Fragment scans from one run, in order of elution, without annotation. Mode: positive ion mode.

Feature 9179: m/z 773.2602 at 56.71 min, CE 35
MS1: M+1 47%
{755.3317, 546}
{754.2982, 999}
{741.4141, 130}
{740.2883, 439}
{737.4217, 247}
{736.2819, 717}
{723.2614, 56}
{722.3338, 131}
{719.4034, 143}
{718.3347, 319}
{697.3996, 145}
{694.3189, 47}
{644.3800, 113}
{643.2894, 277}
{626.4488, 81}
{625.2354, 255}
{611.2812, 238}
{608.3458, 90}
{607.2491, 151}
{602.4211, 41}
{593.4464, 79}
{590.4312, 38}
{589.3616, 110}
{465.3177, 82}
{447.2162, 68}
{433.1104, 395}
{308.0735, 38}
{271.1376, 814}

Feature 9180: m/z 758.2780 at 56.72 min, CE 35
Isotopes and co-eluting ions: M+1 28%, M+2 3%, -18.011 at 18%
{741.4469, 999}
{740.3811, 519}
{723.3572, 574}
{722.4128, 320}
{684.4448, 78}
{683.3190, 25}
{666.4211, 20}
{630.3480, 181}
{629.2447, 158}
{612.3663, 657}
{611.3470, 709}
{594.3738, 125}
{593.3487, 106}
{566.4645, 48}
{565.3033, 36}
{527.2264, 35}
{526.2867, 57}
{508.2081, 21}
{485.0670, 21}

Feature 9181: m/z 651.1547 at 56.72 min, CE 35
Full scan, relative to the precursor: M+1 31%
{633.3853, 54}
{632.7431, 24}
{565.2255, 51}
{519.1584, 657}
{433.1337, 48}
{403.2612, 32}
{271.0375, 999}

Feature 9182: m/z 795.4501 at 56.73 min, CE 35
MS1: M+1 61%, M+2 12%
{778.3651, 449}
{752.3992, 120}
{721.3604, 235}
{710.3708, 36}
{703.3115, 77}
{693.6091, 45}
{667.4325, 999}
{651.0291, 31}
{649.4542, 794}
{648.4130, 64}
{634.5899, 30}
{633.7012, 25}
{626.9073, 53}
{620.3726, 28}
{614.3492, 25}
{604.2740, 29}
{592.2958, 236}
{574.3445, 150}
{546.5058, 31}
{529.2630, 26}
{523.1967, 71}
{513.8925, 34}
{505.4504, 26}
{471.4113, 41}
{467.8019, 35}
{449.8895, 37}
{434.0685, 41}
{390.4274, 38}

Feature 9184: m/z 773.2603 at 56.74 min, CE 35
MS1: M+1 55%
{755.2996, 338}
{754.2956, 999}
{741.4128, 111}
{740.3107, 523}
{737.2011, 161}
{736.3154, 633}
{723.4453, 52}
{722.3591, 155}
{719.3810, 83}
{718.3161, 260}
{698.3857, 40}
{697.3328, 73}
{644.3616, 79}
{643.3246, 252}
{636.3316, 49}
{626.4277, 71}
{625.3121, 135}
{611.4178, 236}
{608.2878, 67}
{607.3065, 206}
{602.3830, 35}
{593.3193, 48}
{589.2794, 98}
{465.1486, 43}
{447.3024, 65}
{433.2578, 513}
{308.3144, 33}
{271.1249, 901}

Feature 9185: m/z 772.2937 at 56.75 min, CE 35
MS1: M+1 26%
{754.2835, 999}
{740.4200, 420}
{739.8096, 26}
{736.3807, 698}
{722.4133, 166}
{718.3538, 233}
{704.2668, 22}
{697.4982, 99}
{696.6227, 31}
{694.3138, 45}
{679.3406, 59}
{676.4840, 41}
{643.2792, 219}
{636.3664, 45}
{625.2700, 208}
{611.3146, 64}
{607.2809, 141}
{602.2759, 39}
{593.3699, 84}
{589.3936, 48}
{571.3624, 28}
{520.2225, 38}
{508.3801, 23}
{465.4301, 31}
{447.2569, 36}
{308.1598, 32}
{272.1785, 41}
{271.2378, 60}

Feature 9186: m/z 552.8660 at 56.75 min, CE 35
{544.4048, 60}
{543.4183, 999}
{535.3116, 319}
{534.2628, 297}
{521.9093, 66}
{515.1946, 67}
{506.9110, 58}
{505.8845, 170}
{492.3505, 77}
{491.4202, 44}
{488.7626, 122}
{487.8101, 539}
{479.7629, 85}
{478.9880, 730}
{469.9886, 247}
{462.5088, 74}
{451.2969, 49}
{450.4135, 165}
{444.4792, 55}
{441.3111, 40}
{423.2892, 106}
{414.3195, 110}
{406.4604, 203}
{405.3987, 71}
{341.8778, 95}
{308.0719, 62}
{256.2290, 48}
{235.2057, 41}

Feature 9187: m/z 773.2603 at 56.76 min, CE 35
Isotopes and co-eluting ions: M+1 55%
{756.4438, 904}
{755.3061, 470}
{742.2261, 92}
{741.3253, 187}
{738.2418, 244}
{737.2108, 145}
{728.1904, 52}
{724.3136, 83}
{723.3056, 46}
{720.3685, 103}
{719.4438, 153}
{698.8183, 56}
{645.3135, 130}
{644.2494, 62}
{627.3762, 317}
{626.0804, 167}
{612.3431, 173}
{611.2070, 109}
{609.3368, 43}
{608.3392, 66}
{594.5532, 43}
{591.2762, 57}
{590.2026, 96}
{448.4129, 42}
{434.2017, 266}
{433.0552, 384}
{272.1976, 325}
{271.0643, 999}

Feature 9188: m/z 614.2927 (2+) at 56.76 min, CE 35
{607.2310, 31}
{598.3966, 999}
{597.5414, 170}
{584.3823, 29}
{580.4349, 51}
{566.4532, 105}
{565.6218, 52}
{555.7041, 23}
{541.5693, 83}
{540.8979, 57}
{523.4752, 45}
{505.4203, 26}
{486.4286, 33}
{473.2374, 94}
{469.5029, 49}
{468.3943, 57}
{455.1897, 430}
{438.2922, 21}
{437.3954, 678}
{436.6750, 56}
{409.4432, 24}
{308.2422, 21}
{277.2369, 237}
{257.0442, 145}
{231.1221, 63}
{215.0394, 48}

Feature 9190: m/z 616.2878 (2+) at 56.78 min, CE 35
{599.3649, 29}
{598.3929, 999}
{597.7025, 369}
{584.2888, 50}
{583.4411, 26}
{580.1917, 40}
{570.2126, 24}
{566.3698, 122}
{565.1885, 55}
{541.3836, 124}
{540.2606, 25}
{523.5004, 31}
{487.3536, 38}
{486.4665, 33}
{473.3608, 162}
{469.4904, 61}
{468.3276, 45}
{455.3545, 495}
{454.6462, 43}
{450.7133, 27}
{438.3788, 35}
{437.2227, 948}
{370.1475, 24}
{309.2797, 28}
{277.2530, 297}
{257.1640, 200}
{231.1376, 113}
{215.0588, 108}

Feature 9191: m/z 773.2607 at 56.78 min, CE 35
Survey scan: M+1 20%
{756.3430, 673}
{755.3167, 438}
{742.3566, 87}
{741.3962, 215}
{738.4026, 171}
{737.2681, 260}
{724.3206, 47}
{723.2314, 83}
{720.2354, 89}
{719.0619, 57}
{699.4058, 40}
{698.4700, 39}
{645.2825, 119}
{644.3094, 123}
{637.2663, 73}
{627.3090, 219}
{626.2657, 127}
{612.3494, 135}
{611.2122, 161}
{609.4734, 38}
{608.4648, 79}
{594.3541, 89}
{590.4002, 45}
{466.2946, 39}
{434.0928, 165}
{433.1624, 436}
{272.0323, 250}
{271.0815, 999}

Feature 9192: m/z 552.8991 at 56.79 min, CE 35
{544.5186, 49}
{543.4646, 999}
{541.7110, 40}
{535.2291, 204}
{534.2752, 137}
{521.4374, 56}
{514.5939, 101}
{507.5961, 36}
{506.1197, 60}
{492.3165, 51}
{488.8635, 62}
{487.9819, 274}
{479.4987, 385}
{478.7375, 316}
{469.9971, 84}
{463.1869, 45}
{460.9137, 34}
{424.0814, 49}
{423.2551, 99}
{406.9731, 67}
{406.1385, 81}
{405.4903, 44}
{398.7575, 42}
{386.0365, 43}
{341.8188, 99}
{332.6694, 35}
{275.2940, 42}
{241.1681, 63}

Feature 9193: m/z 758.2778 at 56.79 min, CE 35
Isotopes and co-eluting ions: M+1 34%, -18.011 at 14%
{742.3882, 999}
{741.3399, 950}
{724.4200, 545}
{723.3941, 479}
{722.2573, 24}
{685.4322, 59}
{684.3909, 52}
{648.4091, 23}
{631.3752, 107}
{630.2923, 157}
{629.3007, 37}
{613.3934, 543}
{612.3188, 741}
{611.3209, 225}
{595.3708, 62}
{594.4819, 123}
{593.3521, 31}
{567.4047, 49}
{566.3428, 39}
{527.2849, 38}
{526.3339, 40}
{435.2568, 22}

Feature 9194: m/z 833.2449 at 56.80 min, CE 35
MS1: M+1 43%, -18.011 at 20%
{815.3209, 86}
{814.2988, 71}
{810.6793, 20}
{703.5760, 35}
{685.5764, 22}
{585.4332, 57}
{567.1046, 24}
{519.1755, 999}
{433.1754, 83}
{355.0686, 27}
{271.1478, 659}

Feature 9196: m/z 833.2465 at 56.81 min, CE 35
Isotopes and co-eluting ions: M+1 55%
{815.4720, 33}
{814.4278, 48}
{703.3207, 35}
{585.2990, 66}
{525.0369, 21}
{519.1456, 999}
{501.2247, 21}
{475.2628, 22}
{433.0429, 74}
{355.0427, 39}
{313.2317, 21}
{271.0813, 613}

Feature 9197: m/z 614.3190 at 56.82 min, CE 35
{605.3472, 38}
{596.4656, 999}
{595.5572, 247}
{582.3947, 115}
{577.5020, 46}
{564.4180, 351}
{563.7872, 41}
{546.3475, 33}
{539.4333, 100}
{525.0834, 31}
{524.3305, 45}
{521.1973, 70}
{485.3147, 90}
{483.5752, 32}
{467.4339, 224}
{455.4109, 59}
{448.9202, 55}
{436.3687, 87}
{435.2438, 82}
{423.0234, 36}
{418.3252, 41}
{409.2156, 32}
{404.2527, 253}
{389.2358, 43}
{386.3609, 85}
{355.2725, 47}
{322.8074, 41}
{313.1371, 97}

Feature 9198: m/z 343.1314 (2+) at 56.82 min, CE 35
{566.3074, 89}
{564.2387, 58}
{556.3008, 114}
{533.2017, 72}
{515.2016, 61}
{444.0764, 618}
{435.2974, 102}
{411.1862, 65}
{404.1673, 76}
{378.2175, 94}
{335.3819, 66}
{334.3076, 860}
{325.3113, 999}
{324.4447, 267}
{320.1331, 153}
{315.2428, 68}
{314.4089, 62}
{311.5159, 84}
{308.1838, 131}
{307.1696, 60}
{299.5534, 93}
{298.5542, 271}
{282.6756, 264}
{274.0737, 161}
{222.5681, 98}
{153.0253, 338}
{132.0148, 87}
{130.0380, 164}

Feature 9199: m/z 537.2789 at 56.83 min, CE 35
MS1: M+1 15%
{520.3390, 168}
{519.3597, 999}
{502.4665, 40}
{501.4410, 43}
{436.4764, 26}
{419.4056, 21}
{418.2928, 36}
{391.3434, 115}
{347.3973, 97}
{247.1350, 30}

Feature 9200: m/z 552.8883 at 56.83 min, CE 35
{544.4545, 67}
{543.4416, 999}
{537.7358, 59}
{536.6050, 51}
{535.2870, 281}
{534.3821, 361}
{521.6435, 51}
{514.8984, 49}
{506.6887, 53}
{504.3159, 48}
{487.9445, 454}
{479.0889, 772}
{476.7499, 43}
{470.0144, 77}
{462.3362, 47}
{456.8051, 69}
{441.2331, 125}
{437.0937, 47}
{432.3806, 106}
{423.1896, 93}
{414.2587, 51}
{406.2759, 473}
{368.7599, 49}
{341.9890, 148}
{341.3214, 40}
{308.2353, 73}
{275.1619, 234}
{241.1983, 46}

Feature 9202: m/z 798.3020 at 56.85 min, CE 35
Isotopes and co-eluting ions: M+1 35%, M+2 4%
{780.3124, 768}
{762.4449, 121}
{723.4450, 69}
{705.5029, 25}
{669.4353, 209}
{668.7171, 54}
{651.3583, 999}
{634.4213, 79}
{633.3987, 119}
{594.3195, 63}
{576.2725, 130}
{548.3777, 33}
{507.2963, 62}
{506.2372, 27}
{491.3665, 30}
{489.2458, 57}
{472.2017, 35}
{453.3031, 43}
{377.1785, 40}
{343.1805, 66}
{275.2196, 49}
{274.1745, 29}
{259.2348, 29}

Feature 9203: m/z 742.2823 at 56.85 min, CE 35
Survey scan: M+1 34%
{724.3525, 999}
{723.4947, 123}
{706.4576, 35}
{667.4594, 33}
{649.4418, 43}
{613.3372, 157}
{612.2824, 72}
{611.2617, 21}
{595.2492, 607}
{577.4254, 27}
{492.4135, 26}
{449.3100, 24}

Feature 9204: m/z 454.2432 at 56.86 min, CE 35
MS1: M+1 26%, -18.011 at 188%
{445.0770, 51}
{437.4484, 42}
{436.2965, 999}
{435.3443, 257}
{418.4174, 56}
{392.1961, 25}
{353.2260, 199}
{336.2106, 27}
{335.2870, 32}
{318.2534, 270}
{307.2435, 32}
{290.2955, 201}
{272.2944, 20}
{262.1783, 26}
{235.2757, 38}
{217.1727, 38}

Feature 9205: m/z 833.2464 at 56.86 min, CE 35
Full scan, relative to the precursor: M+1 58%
{815.3733, 33}
{585.3438, 58}
{520.1823, 183}
{519.1828, 999}
{501.2202, 21}
{433.1778, 79}
{272.0959, 100}
{271.0764, 562}

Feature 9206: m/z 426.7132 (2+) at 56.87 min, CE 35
{619.4014, 76}
{417.6380, 122}
{409.3067, 39}
{408.4056, 55}
{361.9512, 21}
{312.2625, 673}
{308.1236, 27}
{284.2723, 162}
{235.2360, 29}
{234.1470, 999}
{177.0986, 48}

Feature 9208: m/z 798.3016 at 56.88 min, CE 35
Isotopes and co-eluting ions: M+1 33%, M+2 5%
{780.3315, 717}
{762.5070, 113}
{723.3190, 78}
{705.5397, 56}
{669.2889, 249}
{651.4018, 999}
{634.3856, 63}
{633.3782, 118}
{594.3965, 56}
{576.2679, 131}
{566.3773, 31}
{548.4272, 43}
{507.3475, 66}
{506.3791, 21}
{491.4617, 32}
{489.3513, 44}
{472.2789, 20}
{453.2762, 34}
{377.2774, 25}
{343.2550, 70}
{275.3084, 41}
{259.2777, 29}

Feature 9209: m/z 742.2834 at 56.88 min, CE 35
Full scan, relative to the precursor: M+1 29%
{724.3863, 999}
{723.6881, 200}
{706.3069, 59}
{667.4488, 52}
{666.3403, 22}
{649.4194, 57}
{613.3835, 140}
{612.2916, 72}
{595.3550, 692}
{577.5130, 27}
{492.3653, 31}
{449.3137, 27}

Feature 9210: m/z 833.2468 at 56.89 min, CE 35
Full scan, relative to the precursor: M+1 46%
{815.3156, 28}
{586.3195, 25}
{585.3264, 57}
{520.2855, 183}
{519.1924, 999}
{475.0851, 26}
{433.2010, 87}
{272.2010, 66}
{271.1249, 564}

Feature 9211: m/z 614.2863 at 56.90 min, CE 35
{605.5466, 36}
{604.5555, 34}
{596.3400, 999}
{595.4240, 242}
{582.2427, 164}
{581.2438, 34}
{578.1851, 55}
{577.0352, 53}
{569.2101, 44}
{564.4283, 241}
{563.7523, 49}
{549.4427, 37}
{548.7196, 54}
{539.3085, 110}
{534.6242, 39}
{506.1133, 33}
{485.4016, 174}
{484.5916, 33}
{467.4648, 181}
{453.1819, 36}
{449.2924, 77}
{436.2674, 65}
{421.1698, 49}
{404.3409, 133}
{369.4094, 36}
{355.3696, 45}
{323.0339, 34}
{256.2656, 38}

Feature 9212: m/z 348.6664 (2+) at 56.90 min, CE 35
{613.4129, 35}
{568.4178, 36}
{567.3833, 145}
{423.3492, 171}
{390.3257, 128}
{389.3530, 999}
{379.3432, 205}
{372.3271, 86}
{362.3931, 50}
{357.3082, 38}
{340.3368, 222}
{339.6152, 66}
{332.9083, 72}
{332.1476, 42}
{331.1534, 55}
{330.2490, 47}
{317.2366, 226}
{311.4559, 84}
{308.0456, 831}
{292.2099, 52}
{264.2869, 43}
{257.0887, 94}
{243.0345, 48}
{189.0951, 103}
{179.0308, 253}
{162.0387, 45}
{161.0616, 50}
{130.0337, 155}

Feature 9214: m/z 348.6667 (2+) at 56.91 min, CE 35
{567.4352, 186}
{484.2749, 35}
{423.3146, 171}
{390.3811, 163}
{389.3660, 999}
{380.3228, 36}
{379.3325, 189}
{372.4197, 56}
{362.4234, 73}
{361.5243, 38}
{340.8185, 41}
{340.1145, 202}
{332.7184, 100}
{331.3048, 46}
{330.2859, 44}
{317.1851, 237}
{311.4799, 103}
{308.1475, 699}
{307.4358, 40}
{264.2077, 44}
{257.1216, 121}
{243.1298, 50}
{233.1314, 36}
{189.0846, 103}
{179.0095, 232}
{161.9336, 53}
{161.0115, 67}
{129.9665, 158}

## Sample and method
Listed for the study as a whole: Petroselinum crispum, blank sample
Mass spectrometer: LTQ-FT (Thermo Fisher Scientific)
Sample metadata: cultivar: Paramount; treatment: cultivation shelf grown; tissue: root
Project: LC-MS analysis of parsley
